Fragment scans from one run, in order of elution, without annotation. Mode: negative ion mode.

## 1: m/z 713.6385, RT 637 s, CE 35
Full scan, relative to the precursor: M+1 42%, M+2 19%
peak 667.4127 100
peak 610.3994 81
peak 577.3624 85
peak 502.0484 67
peak 205.9288 60
peak 158.8133 59
peak 111.0707 62
peak 97.9507 64

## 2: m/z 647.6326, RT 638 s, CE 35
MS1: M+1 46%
peak 647.6328 100
peak 487.9379 7
peak 353.0659 6
peak 255.2319 8
peak 241.2161 14
peak 227.2008 22
peak 213.1850 21
peak 213.1743 6

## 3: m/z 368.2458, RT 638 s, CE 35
peak 324.0920 100
peak 296.0973 77
peak 285.8467 27
peak 224.0759 67
peak 199.0445 44
peak 140.1620 24
peak 106.0055 22
peak 99.0361 26

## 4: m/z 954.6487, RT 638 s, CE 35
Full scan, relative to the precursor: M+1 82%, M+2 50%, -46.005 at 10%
peak 909.6466 100
peak 908.6389 5
peak 891.6207 5
peak 819.5824 28
peak 802.5723 6
peak 777.5428 42
peak 338.1201 4
peak 289.9201 5
peak 272.7238 4
peak 228.2355 5
peak 170.8445 5

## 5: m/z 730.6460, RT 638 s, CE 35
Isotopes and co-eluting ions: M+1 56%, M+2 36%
peak 730.6506 40
peak 684.6052 15
peak 684.4354 100
peak 594.3859 61
peak 552.3386 70
peak 480.2982 10
peak 462.2882 80
peak 447.2780 11
peak 375.2383 7
peak 339.3218 5
peak 152.2014 4
peak 117.9428 6
peak 107.1372 5
peak 97.0814 5

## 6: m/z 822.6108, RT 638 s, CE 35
peak 776.7113 100
peak 509.8203 20
peak 442.8211 20
peak 335.3307 21
peak 299.1994 19
peak 296.6876 19
peak 241.2159 35
peak 218.9746 18
peak 146.0546 16
peak 105.8925 11
peak 95.0538 10

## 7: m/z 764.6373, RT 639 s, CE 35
peak 718.5703 60
peak 702.5392 12
peak 700.5601 4
peak 628.5207 100
peak 627.5180 18

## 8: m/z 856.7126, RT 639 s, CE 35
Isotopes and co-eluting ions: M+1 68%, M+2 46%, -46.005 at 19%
peak 856.7123 14
peak 820.7372 100
peak 498.4155 29
peak 484.4030 6
peak 321.7616 6
peak 283.2970 5
peak 214.7553 5
peak 127.1124 4
peak 118.0504 6

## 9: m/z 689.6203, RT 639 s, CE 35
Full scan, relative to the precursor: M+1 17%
peak 673.4967 50
peak 553.3355 100
peak 481.8368 45
peak 398.6820 48
peak 392.2430 44
peak 306.0232 47
peak 286.2556 48
peak 189.1745 46
peak 81.0745 47

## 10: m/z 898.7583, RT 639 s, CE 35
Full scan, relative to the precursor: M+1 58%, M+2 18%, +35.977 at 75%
peak 898.7589 24
peak 852.5757 7
peak 656.5350 59
peak 447.0392 5
peak 430.3056 100
peak 388.2951 63
peak 346.2862 6
peak 241.2161 6
peak 196.9878 5
peak 180.0773 5
peak 138.0664 27
peak 109.1020 4

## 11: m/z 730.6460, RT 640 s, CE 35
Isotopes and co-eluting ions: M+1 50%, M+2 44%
peak 696.5698 50
peak 686.4346 100
peak 672.5143 26
peak 658.5869 29
peak 554.3337 83
peak 552.3356 39
peak 464.2883 76
peak 462.2853 63
peak 415.1525 25
peak 387.0700 32
peak 334.2610 28
peak 149.8786 24
peak 95.9103 15

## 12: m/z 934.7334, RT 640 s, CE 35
peak 898.7585 74
peak 656.5349 79
peak 557.5332 12
peak 509.2392 13
peak 430.3056 100
peak 428.5160 14
peak 388.2950 84
peak 266.9538 12
peak 227.2557 13
peak 199.8219 11
peak 184.8695 12
peak 181.1816 11
peak 180.0767 16
peak 172.9263 10
peak 153.0621 11
peak 138.0664 38
peak 135.8219 10
peak 127.0240 8
peak 112.9851 16

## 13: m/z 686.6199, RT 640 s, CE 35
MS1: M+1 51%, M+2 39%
peak 686.6207 63
peak 644.1572 22
peak 640.4233 46
peak 508.3250 100
peak 276.8737 23
peak 275.0891 20
peak 244.8692 17
peak 160.0910 19
peak 118.1151 17

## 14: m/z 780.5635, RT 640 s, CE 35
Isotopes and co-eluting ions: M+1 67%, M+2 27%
peak 511.0979 100
peak 441.6688 80
peak 274.7061 92
peak 263.0229 93
peak 201.8134 83
peak 174.9552 84
peak 166.9001 70
peak 89.1123 39

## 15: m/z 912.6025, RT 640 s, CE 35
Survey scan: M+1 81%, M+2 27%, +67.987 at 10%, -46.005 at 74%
peak 866.5966 100
peak 776.5469 29
peak 759.5260 6

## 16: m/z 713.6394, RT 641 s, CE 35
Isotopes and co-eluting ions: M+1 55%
peak 667.4105 100
peak 577.3599 100
peak 500.7007 63
peak 400.1773 64
peak 335.0390 68
peak 333.0571 58
peak 325.8900 57
peak 304.8048 52
peak 240.0386 71
peak 93.0790 60
peak 82.9592 56

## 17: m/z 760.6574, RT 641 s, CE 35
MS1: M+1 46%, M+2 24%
peak 760.6559 75
peak 724.6787 100
peak 628.5228 36
peak 438.6951 18
peak 218.1160 15
peak 171.9092 13
peak 156.0744 13
peak 106.8660 12
peak 93.0447 9
peak 92.9556 9

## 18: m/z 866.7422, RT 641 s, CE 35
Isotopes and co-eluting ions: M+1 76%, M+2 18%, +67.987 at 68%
peak 820.7374 79
peak 820.5850 100
peak 790.5367 4
peak 688.4874 9
peak 498.4142 19
peak 484.3979 6
peak 391.3558 5
peak 378.2249 4
peak 130.0498 4
peak 118.0501 5

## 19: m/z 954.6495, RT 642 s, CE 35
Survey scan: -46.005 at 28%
peak 909.6464 100
peak 891.6289 5
peak 819.5823 25
peak 803.4068 4
peak 777.5435 31
peak 776.5438 7
peak 759.5266 6
peak 687.4833 6

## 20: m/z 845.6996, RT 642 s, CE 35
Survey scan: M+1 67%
peak 845.6988 24
peak 799.5216 9
peak 760.6177 10
peak 703.7021 7
peak 577.4241 73
peak 573.3417 8
peak 548.3854 100
peak 492.2606 7
peak 349.2984 7
peak 344.3474 7
peak 320.0649 8
peak 306.0593 7
peak 282.0880 45
peak 281.8894 7
peak 122.0199 4
peak 114.8697 4
peak 110.0290 4

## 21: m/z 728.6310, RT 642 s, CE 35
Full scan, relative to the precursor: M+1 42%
peak 728.6376 100
peak 692.6578 49
peak 656.5606 38
peak 547.1606 39
peak 452.9939 34
peak 230.8929 33
peak 175.0576 32
peak 93.1209 31

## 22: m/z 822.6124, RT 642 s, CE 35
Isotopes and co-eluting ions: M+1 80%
peak 790.3328 53
peak 287.9978 47
peak 241.2159 53
peak 186.0387 45
peak 158.9747 100
peak 149.8763 41
peak 100.9331 52
peak 99.0936 22

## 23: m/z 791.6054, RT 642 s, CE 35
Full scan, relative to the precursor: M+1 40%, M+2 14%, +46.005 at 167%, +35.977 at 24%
peak 745.5997 67
peak 745.3978 10
peak 699.5585 12
peak 655.5500 100
peak 627.5195 18
peak 548.8262 7
peak 529.1809 6
peak 447.8629 6
peak 326.3890 6
peak 307.2560 6
peak 302.8566 6
peak 239.2511 6
peak 128.8713 5

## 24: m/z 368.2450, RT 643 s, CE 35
peak 324.0919 92
peak 296.0962 71
peak 224.0759 100
peak 222.8769 26
peak 73.0728 22

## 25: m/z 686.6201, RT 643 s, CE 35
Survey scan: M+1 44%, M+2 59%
peak 686.6184 25
peak 640.4219 37
peak 508.3242 100
peak 490.6717 22
peak 462.2845 33
peak 257.1177 20
peak 233.7833 20
peak 165.9709 18
peak 100.1159 20

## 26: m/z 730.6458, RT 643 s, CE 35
peak 730.6473 20
peak 684.4360 90
peak 594.3860 76
peak 552.3390 100
peak 534.3334 9
peak 514.9665 8
peak 462.2879 96
peak 447.2803 13
peak 375.2401 16
peak 312.3329 7
peak 247.9423 7
peak 181.1889 7
peak 154.8052 7

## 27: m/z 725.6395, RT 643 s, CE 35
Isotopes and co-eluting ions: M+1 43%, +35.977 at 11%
peak 639.1816 90
peak 500.5298 93
peak 217.8338 95
peak 140.8528 100
peak 131.1004 83
peak 98.0767 82
peak 88.0846 82

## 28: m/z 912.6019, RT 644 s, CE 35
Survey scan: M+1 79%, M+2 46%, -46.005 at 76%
peak 866.5962 100
peak 776.5461 34
peak 759.5235 6
peak 745.5102 5

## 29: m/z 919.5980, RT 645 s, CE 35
peak 873.7001 40
peak 741.6044 100

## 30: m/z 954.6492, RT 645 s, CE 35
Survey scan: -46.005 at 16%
peak 909.6462 100
peak 891.6230 4
peak 819.5795 24
peak 777.5440 36
peak 618.5820 4

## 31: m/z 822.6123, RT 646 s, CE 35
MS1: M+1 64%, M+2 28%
peak 714.0061 100
peak 674.6376 94
peak 617.2546 93
peak 281.0608 87
peak 168.1267 65
peak 130.8548 62
peak 127.8347 66
peak 103.9115 46
peak 88.1254 38

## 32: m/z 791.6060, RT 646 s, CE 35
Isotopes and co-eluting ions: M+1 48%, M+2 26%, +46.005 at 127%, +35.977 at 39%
peak 745.5992 77
peak 745.3998 10
peak 701.5336 9
peak 699.5591 10
peak 655.5501 100
peak 654.3461 8
peak 627.5174 30
peak 590.9787 8
peak 501.3629 8
peak 414.2858 9
peak 369.9308 8
peak 236.8292 8
peak 193.0071 8
peak 182.8282 8
peak 133.0381 8
peak 128.0316 5
peak 125.9996 5
peak 121.0574 5
peak 120.0737 6

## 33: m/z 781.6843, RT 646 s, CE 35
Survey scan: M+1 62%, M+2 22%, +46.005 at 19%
peak 781.6832 100
peak 455.8976 2
peak 343.8669 2
peak 309.3731 2
peak 244.8690 2
peak 127.8621 1
peak 127.1614 1
peak 114.8816 1
peak 85.1168 1

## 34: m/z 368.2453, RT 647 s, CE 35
peak 324.0919 100
peak 296.2468 24
peak 296.0970 39
peak 224.0757 55
peak 213.2325 22
peak 161.8844 21
peak 141.9379 23
peak 98.9604 21

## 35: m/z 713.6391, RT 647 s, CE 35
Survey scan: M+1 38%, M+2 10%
peak 433.9698 100
peak 349.7822 86
peak 160.8751 81
peak 153.9740 72
peak 102.8926 71
peak 91.8819 71

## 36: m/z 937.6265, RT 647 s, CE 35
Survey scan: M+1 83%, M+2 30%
peak 892.6218 100
peak 710.0728 11
peak 564.3432 13
peak 523.4758 11
peak 432.7581 11
peak 358.2136 12
peak 273.3439 9
peak 214.7974 9
peak 172.0544 7
peak 153.1266 10
peak 143.9016 9
peak 134.8227 7

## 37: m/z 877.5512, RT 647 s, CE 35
peak 831.6534 72
peak 741.6038 81
peak 699.5572 100
peak 627.5171 7
peak 609.5068 5

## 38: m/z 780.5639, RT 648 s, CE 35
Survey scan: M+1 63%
peak 709.4190 100
peak 492.1006 77
peak 288.9044 77
peak 221.8106 81
peak 140.0442 62
peak 115.9999 55
peak 104.9205 52
peak 91.9240 39

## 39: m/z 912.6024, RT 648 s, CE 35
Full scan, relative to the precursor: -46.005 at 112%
peak 866.5969 100
peak 848.5875 6
peak 776.5488 29
peak 759.5250 10
peak 745.5076 9
peak 495.6800 4
peak 479.5565 4
peak 309.3120 4

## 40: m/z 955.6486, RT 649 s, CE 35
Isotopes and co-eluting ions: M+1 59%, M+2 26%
peak 913.9453 4
peak 909.6463 100
peak 822.6757 4
peak 819.5814 20
peak 777.5436 40
peak 761.5015 5
peak 759.5234 6
peak 682.3716 4
peak 536.5294 4
peak 501.9280 4
peak 412.0771 4
peak 215.1139 4

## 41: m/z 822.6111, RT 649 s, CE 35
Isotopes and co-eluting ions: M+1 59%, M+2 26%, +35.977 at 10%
peak 781.9474 89
peak 648.4432 98
peak 559.4975 87
peak 493.9886 79
peak 433.7244 83
peak 393.2230 100
peak 298.0858 79
peak 179.0604 65
peak 140.1288 62
peak 129.0600 60
peak 119.0104 61
peak 114.8518 51

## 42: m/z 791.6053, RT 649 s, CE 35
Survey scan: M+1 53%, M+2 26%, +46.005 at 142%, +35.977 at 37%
peak 779.3229 8
peak 745.5997 75
peak 745.3984 10
peak 699.5595 21
peak 655.5496 100
peak 644.5925 8
peak 627.5187 35
peak 296.1920 9
peak 253.7431 8
peak 158.9280 6
peak 115.9990 5

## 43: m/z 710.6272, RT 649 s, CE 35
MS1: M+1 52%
peak 710.6191 64
peak 664.6635 100
peak 516.4943 30
peak 436.4869 36
peak 344.9608 30
peak 254.2490 84
peak 167.0123 30
peak 133.9781 24
peak 124.1541 25
peak 94.8908 23

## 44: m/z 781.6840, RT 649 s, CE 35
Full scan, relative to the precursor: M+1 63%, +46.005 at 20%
peak 781.6833 100
peak 735.7073 1
peak 387.3963 1
peak 338.1938 1
peak 322.2234 1
peak 236.1770 1
peak 204.8461 1
peak 168.1144 1
peak 141.0676 1
peak 133.1249 1

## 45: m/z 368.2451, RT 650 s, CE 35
peak 330.0473 23
peak 324.0920 100
peak 296.0974 35
peak 257.8871 21
peak 224.0765 39
peak 208.0057 22
peak 199.0449 22
peak 183.0494 29
peak 116.9141 19

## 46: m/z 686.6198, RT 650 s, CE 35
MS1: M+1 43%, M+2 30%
peak 654.3512 31
peak 640.4225 97
peak 508.3246 100
peak 328.0121 37
peak 310.3059 33
peak 153.9199 32
peak 149.8156 35
peak 101.8918 26
peak 87.0669 28

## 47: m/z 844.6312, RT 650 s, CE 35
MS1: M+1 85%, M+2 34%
peak 808.7382 100
peak 798.6956 28
peak 627.5200 44
peak 528.5902 26
peak 449.2308 23
peak 221.7762 21
peak 216.1225 26
peak 172.8790 19
peak 159.0952 21
peak 94.9137 11

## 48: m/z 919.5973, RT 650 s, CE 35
peak 873.7000 37
peak 741.6041 100

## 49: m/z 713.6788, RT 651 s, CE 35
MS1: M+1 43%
peak 713.6844 100
peak 638.7542 4
peak 610.3984 5
peak 549.7488 5
peak 498.8797 4
peak 253.2172 11
peak 227.2011 7
peak 221.1543 8
peak 199.1706 26
peak 98.0450 4

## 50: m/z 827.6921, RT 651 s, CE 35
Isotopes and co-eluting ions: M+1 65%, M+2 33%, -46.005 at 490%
peak 781.6834 100

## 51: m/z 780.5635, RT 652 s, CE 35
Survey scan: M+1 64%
peak 734.7035 100
peak 613.1234 69
peak 545.9160 71
peak 545.7847 50
peak 491.9479 61
peak 359.7513 59
peak 189.9753 62
peak 174.9551 63
peak 156.0283 48
peak 110.0184 37

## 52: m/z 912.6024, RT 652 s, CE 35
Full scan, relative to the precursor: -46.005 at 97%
peak 866.5966 100
peak 850.5643 6
peak 776.5461 18
peak 759.5248 6
peak 745.5063 5

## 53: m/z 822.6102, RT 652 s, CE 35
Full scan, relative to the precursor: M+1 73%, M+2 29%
peak 427.9877 95
peak 293.0709 100
peak 191.0202 87
peak 172.0198 74
peak 170.0186 67
peak 169.0827 62
peak 167.1762 70
peak 113.9439 51
peak 94.9861 42

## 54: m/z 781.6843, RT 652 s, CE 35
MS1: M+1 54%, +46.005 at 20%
peak 781.6832 100
peak 735.7048 1
peak 336.1695 1
peak 173.4117 3
peak 173.4022 5
peak 86.8562 2

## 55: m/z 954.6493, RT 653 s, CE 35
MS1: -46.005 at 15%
peak 909.6459 100
peak 891.6385 5
peak 819.5823 19
peak 802.5690 4
peak 777.5427 33
peak 776.5499 4

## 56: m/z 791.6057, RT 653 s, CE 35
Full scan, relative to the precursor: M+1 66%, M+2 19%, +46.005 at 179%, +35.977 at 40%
peak 791.6129 14
peak 745.5991 92
peak 729.5687 11
peak 699.5558 14
peak 655.5499 100
peak 627.5189 33
peak 605.7378 11
peak 587.2785 9
peak 567.4090 9
peak 550.2697 9
peak 546.9067 9
peak 384.4540 9
peak 372.3660 8
peak 359.0016 9
peak 298.8882 8
peak 272.1281 8
peak 179.2116 8
peak 179.0858 8
peak 176.9411 7
peak 176.9180 8
peak 164.1523 7
peak 150.1415 8

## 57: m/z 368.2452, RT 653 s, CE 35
peak 360.3062 25
peak 324.0920 100
peak 296.0970 61
peak 294.7972 27
peak 264.0361 27
peak 252.1504 25
peak 224.0761 82
peak 199.0446 32
peak 192.7884 27
peak 183.0501 28
peak 156.1508 29
peak 152.0394 24

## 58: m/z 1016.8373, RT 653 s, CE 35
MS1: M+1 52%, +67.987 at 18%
peak 1016.8381 100
peak 899.1006 14
peak 508.2604 12
peak 465.3126 45
peak 349.2709 12
peak 305.9243 12
peak 191.1431 12
peak 157.8419 9
peak 114.0223 8
peak 109.0381 7

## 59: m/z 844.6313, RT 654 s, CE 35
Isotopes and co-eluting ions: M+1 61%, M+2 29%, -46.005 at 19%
peak 808.7385 100
peak 799.7554 54
peak 708.4991 49
peak 704.4957 53
peak 439.3098 59
peak 319.3820 46
peak 300.2844 54
peak 228.1944 40
peak 145.9758 42
peak 138.8756 39
peak 136.8812 33
peak 124.0466 35

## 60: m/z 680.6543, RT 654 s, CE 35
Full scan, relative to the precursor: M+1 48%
peak 403.1487 99
peak 304.9926 100
peak 298.6713 95
peak 152.0345 98
peak 112.8536 100

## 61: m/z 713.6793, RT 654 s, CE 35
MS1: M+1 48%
peak 713.6798 100
peak 667.4062 4
peak 577.3559 4
peak 516.2402 3
peak 407.2873 4
peak 346.6767 3
peak 281.2477 4
peak 259.7422 3
peak 255.2321 9
peak 253.2168 23
peak 227.2007 10
peak 225.1853 8
peak 199.1699 14
peak 196.9256 3
peak 186.1829 3
peak 176.7983 3
peak 129.8475 3
peak 102.1014 3
peak 90.0916 3
peak 83.9416 3

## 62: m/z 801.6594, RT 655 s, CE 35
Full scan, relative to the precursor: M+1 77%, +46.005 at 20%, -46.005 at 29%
peak 801.6604 100
peak 765.7205 64
peak 442.8476 44
peak 420.2407 46
peak 258.7955 48
peak 227.2009 43
peak 124.8615 33
peak 120.8826 29
peak 104.8574 22
peak 103.1029 25

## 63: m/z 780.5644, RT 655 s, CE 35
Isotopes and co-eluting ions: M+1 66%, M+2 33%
peak 452.1489 100
peak 342.0392 99
peak 310.7914 89
peak 304.9121 100
peak 180.2171 78
peak 141.0168 74
peak 96.8781 72

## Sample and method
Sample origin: Homo sapiens
MS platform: Obitrap ID-X Tribrid
Clinical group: deceased body donor
Time: 872 days post-mortem
Material: tibial bone
Decomposition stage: Skeletonised
Method: HILIC, negative ESI, metabolomics
Title: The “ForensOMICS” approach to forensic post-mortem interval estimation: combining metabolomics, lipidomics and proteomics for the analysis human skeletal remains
